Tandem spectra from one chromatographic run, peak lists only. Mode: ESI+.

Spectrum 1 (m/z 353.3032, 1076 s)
353.3033 100

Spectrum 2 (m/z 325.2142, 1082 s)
323.1962 21
325.2145 100

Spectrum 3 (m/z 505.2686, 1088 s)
74.0603 4
81.0697 3
107.0857 4
123.1176 4
124.1121 28
136.0526 100
137.0557 7
138.0496 21
162.0688 3
218.1315 8
505.2680 12

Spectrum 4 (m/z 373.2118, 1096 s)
340.3215 5
373.2121 100

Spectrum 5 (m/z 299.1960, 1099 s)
81.0696 3
88.0757 6
220.2146 4
238.2253 3
272.2951 5
299.1962 100

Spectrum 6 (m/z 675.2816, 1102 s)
149.0962 5
349.2120 57
350.2149 10
373.2112 4
675.2822 100

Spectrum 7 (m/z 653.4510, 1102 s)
83.0493 3
349.2116 100
350.2147 24
541.1743 5
597.2372 19
598.2396 5

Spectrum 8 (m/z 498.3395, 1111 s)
226.9523 9
340.3218 5
498.3401 100

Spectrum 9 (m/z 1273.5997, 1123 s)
239.0464 9
337.0229 57
338.0263 7
393.0854 41
394.0889 6
469.1162 15
525.1785 41
526.1820 12
581.2411 48
582.2444 15
637.3038 100
638.3071 41
639.3102 9
1273.5986 14

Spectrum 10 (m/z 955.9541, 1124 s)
83.0490 9
147.1168 11
163.0155 5
239.0466 7
337.0231 49
338.0270 6
393.0857 12
469.1169 5
525.1790 7
581.2418 35
582.2452 11
637.3043 100
638.3078 38
639.3108 9

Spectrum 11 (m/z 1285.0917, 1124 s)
337.0233 34
393.0859 26
469.1169 10
525.1796 32
526.1830 9
581.2422 44
582.2455 13
637.3041 74
638.3074 27
659.2862 100
660.2897 38
661.2927 9
1273.6010 16
1274.6044 12

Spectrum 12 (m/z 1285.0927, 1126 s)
337.0233 33
393.0857 26
469.1169 10
525.1791 33
526.1831 10
581.2416 45
582.2451 15
637.3042 75
638.3077 27
659.2860 100
660.2894 38
661.2923 8
1273.5999 17
1274.6038 13

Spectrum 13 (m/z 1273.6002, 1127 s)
239.0467 9
337.0233 54
338.0268 6
393.0858 39
394.0891 6
469.1169 14
525.1791 39
526.1827 11
581.2416 45
582.2451 14
637.3043 100
638.3077 38
639.3105 8
1273.6003 13

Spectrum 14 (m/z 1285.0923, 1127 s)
337.0230 33
393.0854 27
469.1165 10
525.1790 33
526.1819 9
581.2413 42
582.2444 14
637.3034 70
638.3066 27
659.2854 100
660.2888 35
661.2914 8
1273.5989 16
1274.6029 13

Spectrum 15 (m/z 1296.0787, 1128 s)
659.2859 100
660.2894 36
661.2922 7
977.4344 21
977.9368 24
978.4378 14
978.9396 6

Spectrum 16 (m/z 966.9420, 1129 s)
83.0491 8
147.1166 10
239.0460 7
337.0228 40
393.0853 10
525.1785 6
581.2408 27
582.2437 7
637.3036 83
638.3066 29
639.3098 7
659.2855 100
660.2891 38
661.2919 10

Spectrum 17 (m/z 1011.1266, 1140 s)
681.4129 100
681.9146 7
682.4160 47
683.4196 12

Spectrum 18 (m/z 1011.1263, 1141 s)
681.4133 100
681.9146 8
682.4170 49
683.4200 11

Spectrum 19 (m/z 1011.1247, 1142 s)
681.4130 100
681.9151 7
682.4164 45
683.4197 12

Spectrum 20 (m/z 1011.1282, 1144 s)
681.4131 100
681.9148 7
682.4166 48
683.4198 10

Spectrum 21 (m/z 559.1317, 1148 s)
559.1319 100

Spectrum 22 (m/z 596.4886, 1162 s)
340.3210 16
404.1951 5
418.2110 7
419.2193 5
420.2256 6
431.1837 6
432.1890 12
433.1942 7
446.2058 15
447.2131 9
448.2196 5
534.2570 5
594.2781 100
596.4880 8

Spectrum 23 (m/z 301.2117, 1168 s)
71.0860 3
85.1008 4
89.0598 2
258.2517 18
301.2125 100

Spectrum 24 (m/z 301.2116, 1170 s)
71.0857 3
95.0860 4
258.2508 13
301.2117 100

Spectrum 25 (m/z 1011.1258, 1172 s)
681.4125 100
682.4161 48
683.4190 12

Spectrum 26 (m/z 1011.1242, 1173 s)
681.4121 100
682.4156 48
683.4191 12

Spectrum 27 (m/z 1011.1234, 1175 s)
681.4123 100
682.4158 45
683.4188 11

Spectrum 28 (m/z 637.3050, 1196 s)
83.0491 11
91.0541 4
98.9842 2
105.0697 3
119.0856 3
147.1167 12
151.0160 3
175.0154 2
213.0670 3
337.0242 3
393.0865 3
449.1486 2
581.2419 3
637.3043 100

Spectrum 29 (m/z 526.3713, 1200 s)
89.0597 5
368.3521 15
524.4661 8
526.3716 100

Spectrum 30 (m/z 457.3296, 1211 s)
455.3728 12
457.3296 100

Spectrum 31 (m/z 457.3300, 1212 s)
455.3712 28
457.3296 100

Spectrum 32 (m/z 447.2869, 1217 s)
445.3649 46
447.2875 100

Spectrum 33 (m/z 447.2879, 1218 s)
445.3653 41
447.2877 100

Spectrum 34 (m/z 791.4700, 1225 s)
91.0544 2
489.2457 6
490.2473 2
543.2942 3
791.4701 100

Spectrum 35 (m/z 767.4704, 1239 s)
91.0539 2
226.9514 6
489.2457 6
519.2933 2
733.6110 3
767.4708 100

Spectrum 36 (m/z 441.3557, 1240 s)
439.3392 10
441.3556 100

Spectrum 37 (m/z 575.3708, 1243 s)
123.1174 4
271.1677 7
275.1164 3
293.1270 31
294.1311 3
305.2117 6
311.1377 5
327.1942 7
573.4395 12
575.3714 100

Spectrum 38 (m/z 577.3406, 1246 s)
275.1159 11
293.1265 100
294.1297 18
311.1372 16
577.3400 58

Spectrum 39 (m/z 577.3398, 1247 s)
275.1163 10
293.1266 100
294.1299 17
311.1374 16
577.3402 56

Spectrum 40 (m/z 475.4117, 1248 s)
417.3708 25
418.3747 8
473.3490 5
473.3973 22
475.4126 100

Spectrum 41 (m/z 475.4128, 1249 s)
417.3698 20
418.3744 5
473.3454 9
473.3966 19
475.4123 100

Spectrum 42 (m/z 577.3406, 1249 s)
275.1162 9
276.1192 4
293.1267 100
294.1299 15
311.1373 18
575.4140 5
577.3407 50

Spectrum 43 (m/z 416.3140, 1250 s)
110.0968 4
138.0917 11
414.3280 2
416.3141 100

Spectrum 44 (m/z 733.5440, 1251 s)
393.2981 5
394.3008 2
733.5444 100

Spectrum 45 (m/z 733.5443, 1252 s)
90.9769 3
226.9518 4
393.2982 19
394.3006 6
733.5439 100

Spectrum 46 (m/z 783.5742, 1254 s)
393.2981 100
394.3015 22
395.3041 4
413.2666 51
414.2700 12

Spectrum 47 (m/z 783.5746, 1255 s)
393.2983 100
393.3341 10
394.3016 24
394.3377 3
395.3040 3
413.2669 48
414.2707 14

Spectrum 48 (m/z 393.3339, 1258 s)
121.0287 2
149.0236 23
150.0271 2
393.3340 100

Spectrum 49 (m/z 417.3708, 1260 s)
415.3546 11
417.3703 100

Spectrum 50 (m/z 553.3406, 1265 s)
255.1207 4
275.1157 11
293.1262 100
294.1299 16
311.1373 16
312.1406 3
553.3405 66

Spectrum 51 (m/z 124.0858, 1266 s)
64.9275 2
83.0608 5
106.0653 3
122.0964 39
124.0871 100

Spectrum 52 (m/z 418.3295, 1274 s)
69.0701 2
140.1074 22
141.1111 3
418.3292 100

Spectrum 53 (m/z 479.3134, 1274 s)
381.2035 9
391.2246 40
392.2295 13
417.2769 7
432.2997 100
433.3033 28
434.3070 4
477.3330 4

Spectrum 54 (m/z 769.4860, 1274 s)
90.9767 7
226.9518 17
362.9265 8
491.2593 6
733.6118 5
769.4860 100

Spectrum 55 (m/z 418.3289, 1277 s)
69.0698 2
97.0653 2
140.1072 26
141.1107 3
418.3292 100

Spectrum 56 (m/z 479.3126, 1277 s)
381.2037 10
391.2245 35
392.2284 12
417.2765 4
432.3004 100
433.3037 28
434.3064 5
437.2661 3
477.3889 4

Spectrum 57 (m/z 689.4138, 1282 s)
379.0906 48
380.0929 8
411.1165 100
412.1201 19
689.4129 9

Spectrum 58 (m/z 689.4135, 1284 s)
379.0904 55
380.0933 10
411.1165 100
412.1200 25
689.4123 11

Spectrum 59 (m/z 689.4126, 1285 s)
379.0904 55
380.0933 10
411.1162 100
412.1190 18
689.4116 14

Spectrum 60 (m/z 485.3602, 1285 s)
208.0588 32
485.3607 100

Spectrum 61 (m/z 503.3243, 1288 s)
275.1160 16
293.1264 100
294.1297 16
311.1375 19
312.1414 4
417.3706 4
463.3549 8
501.3802 13
501.4275 27
503.3245 60

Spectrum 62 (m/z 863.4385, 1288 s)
147.1175 3
181.0262 21
479.2314 1
847.4102 3
863.4380 100

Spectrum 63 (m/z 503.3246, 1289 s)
275.1160 20
276.1188 4
293.1266 100
294.1293 17
311.1369 20
312.1399 3
463.3550 5
501.3815 7
501.4276 12
503.3246 49

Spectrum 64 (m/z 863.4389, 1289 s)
83.0489 3
147.1165 2
181.0263 19
795.5040 2
847.4069 2
863.4387 100

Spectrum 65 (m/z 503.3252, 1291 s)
275.1156 18
293.1263 100
294.1282 15
311.1375 19
312.1402 3
463.3540 6
501.3768 11
501.4274 15
503.3242 51

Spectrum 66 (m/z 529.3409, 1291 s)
275.1148 15
293.1264 100
294.1288 19
311.1374 19
527.4058 5
529.3395 64

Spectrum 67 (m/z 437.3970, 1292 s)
123.0419 8
435.3442 5
435.3808 5
437.3965 100

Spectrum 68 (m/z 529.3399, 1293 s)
124.0873 5
275.1158 14
293.1266 100
294.1293 18
311.1382 16
529.3401 63

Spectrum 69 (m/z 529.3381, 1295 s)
275.1155 14
293.1267 100
294.1304 20
311.1378 14
529.3408 68

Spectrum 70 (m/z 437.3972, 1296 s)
435.3444 5
435.3802 5
437.3972 100

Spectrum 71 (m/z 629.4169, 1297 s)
325.2145 5
627.4606 7
629.4172 100

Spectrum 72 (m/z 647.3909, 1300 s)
579.4019 8
580.4034 3
647.3917 100

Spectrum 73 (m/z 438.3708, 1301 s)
436.3861 3
438.3706 100

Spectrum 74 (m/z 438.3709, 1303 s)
436.3839 2
438.3707 100

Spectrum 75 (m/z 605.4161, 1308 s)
123.0420 4
271.1678 4
603.4548 6
605.4180 100

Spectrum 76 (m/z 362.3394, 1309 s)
90.9765 12
158.9640 7
360.3234 17
362.3396 100

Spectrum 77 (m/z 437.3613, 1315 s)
181.1198 12
437.3600 100

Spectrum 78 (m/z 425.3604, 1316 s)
423.3458 12
423.3807 3
425.3601 100

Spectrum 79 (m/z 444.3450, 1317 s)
110.0966 3
138.0920 7
442.3624 2
444.3441 100

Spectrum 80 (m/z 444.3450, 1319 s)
110.0967 4
138.0916 11
168.1385 5
444.3449 100

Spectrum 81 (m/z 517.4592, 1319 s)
165.0906 8
459.4166 15
460.4196 5
463.2813 54
464.2864 13
515.4138 7
515.4427 52
517.4589 100

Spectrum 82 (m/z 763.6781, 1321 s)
393.3338 100
394.3367 27
395.3391 3
631.4340 4
761.5741 25

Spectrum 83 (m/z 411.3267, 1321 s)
159.0450 29
325.2540 13
411.3264 100

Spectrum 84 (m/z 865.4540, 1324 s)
181.0258 8
313.1614 3
865.4546 100

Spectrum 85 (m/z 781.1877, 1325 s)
226.9506 2
781.1867 100

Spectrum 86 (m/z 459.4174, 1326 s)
457.3494 5
457.4022 16
459.4172 100

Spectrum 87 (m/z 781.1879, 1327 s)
226.9518 3
781.1875 100

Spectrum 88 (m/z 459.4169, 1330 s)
160.0497 2
457.3157 1
457.3505 5
457.4018 10
459.4167 100

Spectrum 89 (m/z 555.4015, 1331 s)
271.1671 4
285.2422 6
327.1935 5
553.4767 5
555.4011 100

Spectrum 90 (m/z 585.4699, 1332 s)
583.4261 4
583.4703 4
585.4703 100

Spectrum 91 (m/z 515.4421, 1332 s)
124.0872 3
193.1205 86
194.1244 8
237.1100 26
238.1142 4
513.4270 9
515.4437 100

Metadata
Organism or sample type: Pseudo-nitzschia multistriata
Acquired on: Bruker Daltonics maXis series
Study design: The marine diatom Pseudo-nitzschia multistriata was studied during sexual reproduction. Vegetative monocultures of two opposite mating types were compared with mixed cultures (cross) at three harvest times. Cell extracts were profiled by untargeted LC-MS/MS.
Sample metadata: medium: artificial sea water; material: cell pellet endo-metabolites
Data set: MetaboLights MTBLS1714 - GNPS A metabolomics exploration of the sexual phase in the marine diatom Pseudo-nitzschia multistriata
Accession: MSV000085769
